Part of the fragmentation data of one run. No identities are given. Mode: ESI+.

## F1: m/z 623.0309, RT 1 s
strong (>30%): 477.988 540.007 558.015 623.032
medium (5-30%): 331.953 351.959 393.970 395.963 413.975 415.972 455.987 457.982 475.993 541.014

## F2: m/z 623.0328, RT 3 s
strong (>30%): 477.990 540.006 558.016 623.033
medium (5-30%): 287.947 289.939 331.952 351.961 393.970 413.975 415.972 455.987 475.994 541.008

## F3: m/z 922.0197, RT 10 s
strong (>30%): 301.141 922.018
medium (5-30%): 302.142 644.017
weak (<5%): 562.359 645.018

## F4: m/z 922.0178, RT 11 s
strong (>30%): 301.140 922.013
medium (5-30%): 302.145 643.985
weak (<5%): 302.096

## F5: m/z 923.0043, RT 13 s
strong (>30%): 301.141
medium (5-30%): 302.140 923.013
weak (<5%): 219.065 434.948

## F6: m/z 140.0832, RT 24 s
strong (>30%): 112.088 140.083
medium (5-30%): 96.059 97.068 99.089 110.040 113.098 122.068 125.062 138.055

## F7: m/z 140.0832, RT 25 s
strong (>30%): 140.084
medium (5-30%): 95.065 96.063 97.057 110.039 112.050 112.089 113.095 125.058
weak (<5%): 96.035 111.094 138.053

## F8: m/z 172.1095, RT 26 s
strong (>30%): 114.069
medium (5-30%): 99.042 103.052 113.065 115.071 130.067 140.086 146.062
weak (<5%): 98.103 102.095 109.081 127.088 133.054 156.054

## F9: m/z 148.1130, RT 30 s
strong (>30%): 133.090 148.114
medium (5-30%): 132.081 134.094 138.093
weak (<5%): 105.060 106.069 117.063 118.069 121.025 122.075 124.075

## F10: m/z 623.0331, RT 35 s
strong (>30%): 477.988 540.005 558.016 623.032
medium (5-30%): 280.089 289.942 331.956 393.969 395.967 413.973 415.974 455.984 475.994 541.012

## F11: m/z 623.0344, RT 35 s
strong (>30%): 477.990 540.005 623.032
medium (5-30%): 280.090 291.938 331.953 351.963 393.968 413.974 415.974 455.987 475.995 541.010 558.018

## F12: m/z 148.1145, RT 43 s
strong (>30%): 133.090 148.114
medium (5-30%): 105.063 121.031 132.081 134.091
weak (<5%): 98.041 104.046 105.996 122.077 128.041 131.065 138.092

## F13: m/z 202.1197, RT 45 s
strong (>30%): 114.033 129.056
medium (5-30%): 127.086 128.048 130.062 158.095 170.127 171.137
weak (<5%): 97.062 99.047 111.045 126.093 128.076 152.065

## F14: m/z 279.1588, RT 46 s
strong (>30%): 149.026
medium (5-30%): 121.032 134.064 150.027 221.020 235.148
weak (<5%): 125.074 195.113

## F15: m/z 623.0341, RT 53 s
strong (>30%): 477.990 540.005 558.015 623.033
medium (5-30%): 289.945 331.956 351.958 393.968 413.977 415.975 455.986 457.985 475.995 541.007

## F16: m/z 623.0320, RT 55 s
strong (>30%): 477.988 540.006 558.016 623.033
medium (5-30%): 269.939 289.943 331.955 351.963 393.971 413.974 415.969 455.983 475.994 541.013

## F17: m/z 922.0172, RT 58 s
strong (>30%): 922.010
medium (5-30%): 301.149 302.090 540.176
weak (<5%): 280.083 299.057 302.127 434.135 453.961 501.107 622.044

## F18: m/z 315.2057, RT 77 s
strong (>30%): 315.203
medium (5-30%): 97.079 197.101 198.093 199.115 205.142 210.120 211.110 217.125 242.154 248.035 258.025 268.152 297.192

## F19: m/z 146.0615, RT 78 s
strong (>30%): 146.063
medium (5-30%): 104.056 118.067 128.057 132.083 133.097
weak (<5%): 105.059 117.058 119.043

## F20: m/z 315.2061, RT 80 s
strong (>30%): 315.203
medium (5-30%): 97.078 142.123 150.095 162.091 199.114 205.137 240.140 242.158 254.175 268.174 297.193 298.104 298.193

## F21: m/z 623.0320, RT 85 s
strong (>30%): 477.989 540.006 558.015 623.033
medium (5-30%): 289.944 331.955 351.954 393.969 413.975 415.970 455.984 457.986 475.991 541.010

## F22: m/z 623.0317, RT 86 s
strong (>30%): 477.990 540.005 558.018 623.032
medium (5-30%): 125.994 287.948 331.952 351.962 393.970 413.972 415.969 455.987 475.994 541.009

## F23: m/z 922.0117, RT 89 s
strong (>30%): 922.010
medium (5-30%): 512.051 790.003
weak (<5%): 206.042 261.068 280.111 284.141 301.133 341.925 358.104 502.160 521.130

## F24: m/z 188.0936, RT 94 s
strong (>30%): 162.056
medium (5-30%): 116.051 134.057 144.048 188.095
weak (<5%): 95.050 104.051 112.118 114.040 130.123 146.071 150.958 158.052 170.026

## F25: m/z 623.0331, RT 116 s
strong (>30%): 477.990 540.006 558.016 623.031
medium (5-30%): 289.943 331.953 351.960 353.948 393.964 413.973 415.969 455.985 475.991 541.009

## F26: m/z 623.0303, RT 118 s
strong (>30%): 477.988 540.006 558.015 623.030
medium (5-30%): 289.945 331.954 351.958 393.971 413.974 415.973 455.988 457.978 475.992 541.009

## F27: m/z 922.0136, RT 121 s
strong (>30%): 922.016
medium (5-30%): 301.140
weak (<5%): 197.038 300.063 301.098 453.954 710.639 789.961

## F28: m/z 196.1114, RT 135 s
strong (>30%): 196.115
medium (5-30%): 107.054 120.076 148.075 154.066 167.086 168.047 168.075 181.084 186.092
weak (<5%): 121.090 133.033 149.102 185.052

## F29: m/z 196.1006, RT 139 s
strong (>30%): 107.052 108.050 109.067 110.066 119.079 122.062 135.050 138.087 151.159 168.072 180.075 181.104 183.116 194.131

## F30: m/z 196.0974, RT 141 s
strong (>30%): 110.065 135.044 141.077 152.092 161.083 168.080 169.103 181.088 183.116 194.145
medium (5-30%): 124.080 134.062 148.084 150.133

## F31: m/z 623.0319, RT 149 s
strong (>30%): 477.989 540.006 558.020 623.033
medium (5-30%): 289.945 290.927 331.955 351.959 393.969 413.979 415.972 455.985 475.994 541.010

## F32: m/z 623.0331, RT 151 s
strong (>30%): 477.987 540.007 558.015 623.031
medium (5-30%): 289.939 331.954 351.953 393.973 413.977 415.975 455.988 457.987 475.995 541.010

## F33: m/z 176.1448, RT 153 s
strong (>30%): 132.083 133.090 176.146
medium (5-30%): 118.067 146.100 147.104
weak (<5%): 98.104 117.059 120.088 134.091 135.084 144.085 149.023 158.068

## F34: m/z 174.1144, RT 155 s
strong (>30%): 132.080 133.088
medium (5-30%): 105.040 113.029 117.060 122.061 133.066 145.053 146.061 146.100 147.108 149.977 162.053 172.076

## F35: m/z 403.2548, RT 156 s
strong (>30%): 185.167 191.104
medium (5-30%): 104.071 131.083 173.130 183.115 186.088 186.172 192.105 201.088 201.123 213.160 286.171 401.195

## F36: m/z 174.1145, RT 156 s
strong (>30%): 132.083 133.090
medium (5-30%): 98.987 105.035 116.056 134.093 147.104 157.079 158.084 159.116 160.080 172.078

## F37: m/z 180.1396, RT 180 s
strong (>30%): 123.069 180.139
medium (5-30%): 123.039 124.063 124.076 125.050 136.075 139.075 149.028 154.052 163.042
weak (<5%): 95.075 108.072 138.065

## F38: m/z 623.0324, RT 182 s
strong (>30%): 477.990 540.005 558.018 623.035
medium (5-30%): 289.942 331.958 351.960 393.970 413.974 415.969 455.988 457.979 475.995 540.998

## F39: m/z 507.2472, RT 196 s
strong (>30%): 146.118 184.075 197.096 261.089 312.188
medium (5-30%): 138.057 157.098 169.096 185.091 197.129 221.096 229.156 257.154 262.087

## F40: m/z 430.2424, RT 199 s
strong (>30%): 115.042 159.068 184.071 216.124
medium (5-30%): 135.080 185.092 208.120 217.125 234.154 276.144 319.209 410.225 428.198 428.242

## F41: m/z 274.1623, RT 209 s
strong (>30%): 184.076 240.171
medium (5-30%): 125.003 136.065 139.114 141.069 179.134 185.078 214.176 241.174 248.168 255.176 262.216 272.201

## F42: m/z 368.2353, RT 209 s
strong (>30%): 184.073 220.170 348.221 366.226 368.240
medium (5-30%): 114.131 123.077 201.092 219.100 238.147 330.211 336.190 350.240 366.189

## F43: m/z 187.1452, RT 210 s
strong (>30%): 100.114 187.147
medium (5-30%): 109.104 126.094 126.134 143.123 146.099 168.079 169.138
weak (<5%): 101.122 145.086 149.105 155.053 167.022

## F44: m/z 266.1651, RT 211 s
strong (>30%): 104.110 184.074
medium (5-30%): 120.082 125.002 149.025 163.137 204.176 220.134 246.187 246.222 247.183 247.225 248.165 264.196

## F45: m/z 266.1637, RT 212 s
strong (>30%): 184.074 204.175 246.221 264.197
medium (5-30%): 104.109 125.003 140.084 182.133 205.061 218.189 219.151 220.133 234.160 246.184

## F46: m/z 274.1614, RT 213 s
strong (>30%): 104.109 184.074 272.201
medium (5-30%): 122.063 125.003 179.131 184.177 185.080 192.140 220.171 228.200 248.166 258.181 262.216

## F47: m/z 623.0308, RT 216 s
strong (>30%): 477.990 540.007 623.031
medium (5-30%): 184.075 331.957 364.247 382.257 393.971 413.981 415.976 455.988 475.993 541.009 558.022

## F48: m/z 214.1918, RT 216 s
strong (>30%): 100.114 139.125 182.166
medium (5-30%): 140.127 183.170 214.191
weak (<5%): 101.118 109.103 110.095 126.122

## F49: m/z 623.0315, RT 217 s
strong (>30%): 477.987 540.003 558.018 623.031
medium (5-30%): 184.076 289.945 331.951 351.961 393.971 413.977 415.974 455.986 475.993 541.009

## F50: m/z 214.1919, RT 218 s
strong (>30%): 100.116 139.124 182.168
medium (5-30%): 123.081 126.129 140.127 172.104 183.164 214.190
weak (<5%): 106.076 119.086 138.061 141.074 182.111

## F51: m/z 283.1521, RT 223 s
strong (>30%): 208.144 236.139 239.175
medium (5-30%): 126.069 137.098 138.068 139.076 140.048 163.077 166.125 194.117 219.116 221.166 225.103

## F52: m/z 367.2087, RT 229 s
strong (>30%): 274.218 348.214 367.209
medium (5-30%): 137.050 184.076 292.218 304.195 307.209 320.193 330.210 350.216 350.245 365.200 365.254

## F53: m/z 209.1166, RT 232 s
strong (>30%): 207.185
medium (5-30%): 121.072 124.051 126.071 135.089 136.098 137.109 139.079 149.109 153.139 179.157 180.164 181.099 193.142

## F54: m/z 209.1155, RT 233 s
strong (>30%): 207.186
medium (5-30%): 126.066 135.095 136.103 139.072 149.107 179.158 180.164
weak (<5%): 123.093 137.109 151.105 152.107 152.132 193.150

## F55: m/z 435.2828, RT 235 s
strong (>30%): 123.057
medium (5-30%): 107.089 124.055 151.112 184.071 189.099 194.085 203.139 207.120 320.263 321.257 415.199 433.213 433.281

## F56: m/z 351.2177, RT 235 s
strong (>30%): 332.222
medium (5-30%): 131.086 137.051 182.132 184.073 286.179 304.190 314.212 320.198 321.214 322.199 333.225 334.240 349.217

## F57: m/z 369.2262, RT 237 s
strong (>30%): 184.075 282.169 307.203 367.207
medium (5-30%): 114.069 131.087 137.062 189.127 196.100 203.143 264.159 279.174 323.192 367.264

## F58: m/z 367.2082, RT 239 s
strong (>30%): 274.219 320.186 348.213 365.191 365.227 367.206
medium (5-30%): 133.104 149.101 184.077 185.074 203.109 275.209 302.170 349.247

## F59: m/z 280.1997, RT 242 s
strong (>30%): 149.025
medium (5-30%): 121.032 136.089 140.084 150.027 222.160 232.170 234.161 235.152 235.182 248.177 278.206 280.198
weak (<5%): 207.150

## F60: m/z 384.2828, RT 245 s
strong (>30%): 293.214 384.283
medium (5-30%): 105.072 151.106 168.140 175.112 184.079 193.124 270.182 294.208 332.220 366.290 382.250 382.289

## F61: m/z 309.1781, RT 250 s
strong (>30%): 290.210
medium (5-30%): 119.085 147.118 149.100 184.073 192.143 220.134 238.142 244.170 262.182 262.219 291.216 307.243 309.181

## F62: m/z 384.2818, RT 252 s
strong (>30%): 384.283
medium (5-30%): 139.114 172.135 173.104 173.130 184.073 198.163 211.139 270.182 290.209 308.215 364.271 366.296 382.254

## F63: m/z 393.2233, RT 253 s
strong (>30%): 348.214 391.208 393.224
medium (5-30%): 184.078 185.135 320.225 330.200 346.207 349.214 374.219 375.230 376.242 377.277 391.265

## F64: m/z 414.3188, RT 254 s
strong (>30%): 128.145 154.160 414.320
medium (5-30%): 109.103 140.086 155.165 184.071 189.115 200.104 322.272 394.269 412.208 412.252 412.289

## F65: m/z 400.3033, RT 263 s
strong (>30%): 107.089 168.136 170.156 186.152 193.122 200.165 222.151 224.162 270.204 293.207 338.274 382.293 398.203 398.285

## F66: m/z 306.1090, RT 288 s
strong (>30%): 260.199 276.202 306.107
medium (5-30%): 105.038 131.085 137.048 149.098 178.101 224.179 274.212 278.216 290.196 304.223 304.256

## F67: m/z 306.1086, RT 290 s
strong (>30%): 276.206 306.110
medium (5-30%): 117.071 145.100 159.110 163.084 224.174 252.201 260.196 277.206 288.196 288.231 290.225 304.251

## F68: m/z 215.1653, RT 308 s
strong (>30%): 105.072 123.120 133.106
medium (5-30%): 95.086 107.084 109.104 111.084 124.120 125.106 131.085 151.115 159.075 169.121 187.139

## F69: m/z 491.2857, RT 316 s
strong (>30%): 153.042 445.242
medium (5-30%): 137.048 184.074 275.202 417.248 427.234 446.247 447.255 470.323 471.328 488.329 491.285
weak (<5%): 235.118

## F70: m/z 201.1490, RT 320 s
strong (>30%): 109.104
medium (5-30%): 97.031 105.072 107.085 110.100 111.083 115.060 119.090 129.071 130.068 131.063 144.093 155.088 174.059

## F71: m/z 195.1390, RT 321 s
strong (>30%): 135.046 135.096 136.100 137.105 193.170
medium (5-30%): 105.074 107.091 121.027 121.079 122.082 123.058 123.093 133.105 149.107

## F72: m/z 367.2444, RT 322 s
strong (>30%): 367.246
medium (5-30%): 116.073 145.103 184.080 186.149 191.145 212.166 273.188 301.191 304.182 347.234 365.232 365.270 365.311

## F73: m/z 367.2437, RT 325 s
strong (>30%): 291.242 319.237 367.243
medium (5-30%): 95.088 119.088 133.104 135.123 212.163 292.245 320.240 325.268 365.227 365.269 365.312

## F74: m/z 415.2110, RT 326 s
strong (>30%): 119.087 184.075 413.287
medium (5-30%): 107.087 117.073 120.090 121.100 131.091 133.068 133.103 135.083 291.202 412.319 412.364

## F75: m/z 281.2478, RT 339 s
strong (>30%): 125.001 149.026 184.075 192.141 205.170 233.165
medium (5-30%): 95.084 119.089 133.105 149.108 190.964 234.169 234.194 240.099

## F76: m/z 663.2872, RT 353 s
strong (>30%): 155.012 337.271
medium (5-30%): 98.986 109.105 184.076 211.040 229.046 234.975 338.274
weak (<5%): 104.103 121.104 173.020 247.059 290.998

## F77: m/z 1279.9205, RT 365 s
strong (>30%): 184.074 522.354 758.568 759.572 1279.921
medium (5-30%): 104.108 185.076 523.358 760.576
weak (<5%): 504.341 524.360 536.368 544.326 861.664

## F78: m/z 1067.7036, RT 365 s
strong (>30%): 184.074 522.353 523.356 544.337 546.352
medium (5-30%): 104.110 485.261 504.339 524.360 545.338 547.354 1067.698
weak (<5%): 548.366 1065.688

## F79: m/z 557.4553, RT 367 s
strong (>30%): 557.454
medium (5-30%): 119.087 133.104 145.101 147.118 161.135 173.133 175.148 187.151 189.164 197.134 201.165 521.432 539.446

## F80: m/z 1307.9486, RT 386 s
strong (>30%): 184.074 524.369 784.582 1307.954
medium (5-30%): 104.109 185.078 525.374 526.375 782.570 783.570 785.587 786.592 1305.936
weak (<5%): 546.353

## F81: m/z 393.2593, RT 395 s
strong (>30%): 393.259
medium (5-30%): 184.073 267.198 345.238 391.366
weak (<5%): 131.089 157.097 171.115 213.156 252.171 328.258 346.267 377.266 391.281

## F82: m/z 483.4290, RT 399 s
strong (>30%): 483.428
medium (5-30%): 310.309
weak (<5%): 126.102 137.109 184.074 185.081 308.292 311.313 341.302 480.394 481.320 481.407

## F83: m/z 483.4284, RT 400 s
strong (>30%): 483.428
medium (5-30%): 184.073 310.309
weak (<5%): 126.105 137.108 219.134 308.294 311.313 341.302 462.372 480.385 481.335 481.368 481.406

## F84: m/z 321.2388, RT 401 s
strong (>30%): 193.127 247.215 275.211 277.221 287.234 321.236
medium (5-30%): 105.073 107.087 119.089 145.104 151.114 161.131 231.176 305.241

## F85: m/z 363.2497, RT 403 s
strong (>30%): 288.230 316.224 361.234 363.250
medium (5-30%): 109.104 123.118 126.070 133.104 218.152 245.230 263.234 288.184 317.231 361.342

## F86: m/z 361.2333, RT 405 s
strong (>30%): 316.226 361.234
medium (5-30%): 151.112 161.134 245.228 288.233 313.186 317.215 342.306 358.341 359.353
weak (<5%): 95.090 147.122 218.157

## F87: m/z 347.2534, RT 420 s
strong (>30%): 347.255
medium (5-30%): 119.087 125.103 131.088 135.121 142.083 147.117 159.079 159.115 301.219 303.207 331.262 345.232 345.337

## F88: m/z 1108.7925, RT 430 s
strong (>30%): 780.551 781.553
medium (5-30%): 146.983 597.485 598.488 721.477 722.483 782.559
weak (<5%): 184.074 575.503 723.487 783.559

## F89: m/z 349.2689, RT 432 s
strong (>30%): 349.271
medium (5-30%): 107.087 275.240 287.239 303.240 304.249 347.259 347.352
weak (<5%): 106.068 193.158 284.207 302.196 346.342 347.227

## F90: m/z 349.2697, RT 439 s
strong (>30%): 349.269
medium (5-30%): 191.156 275.243 276.247 303.244 304.225 304.251 317.235 317.261 347.250
weak (<5%): 193.166 273.219 289.229 306.208

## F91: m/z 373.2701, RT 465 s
strong (>30%): 373.266
medium (5-30%): 95.086 97.107 109.105 121.104 131.058 173.132 175.145 189.114 189.144 286.245 328.282 331.267 371.301

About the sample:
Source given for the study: animalia
MS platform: maXis
Preparation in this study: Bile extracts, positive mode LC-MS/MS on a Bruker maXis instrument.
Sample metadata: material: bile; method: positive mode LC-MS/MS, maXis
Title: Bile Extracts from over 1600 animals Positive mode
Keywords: Bile Acids, Animals, Bile Salts
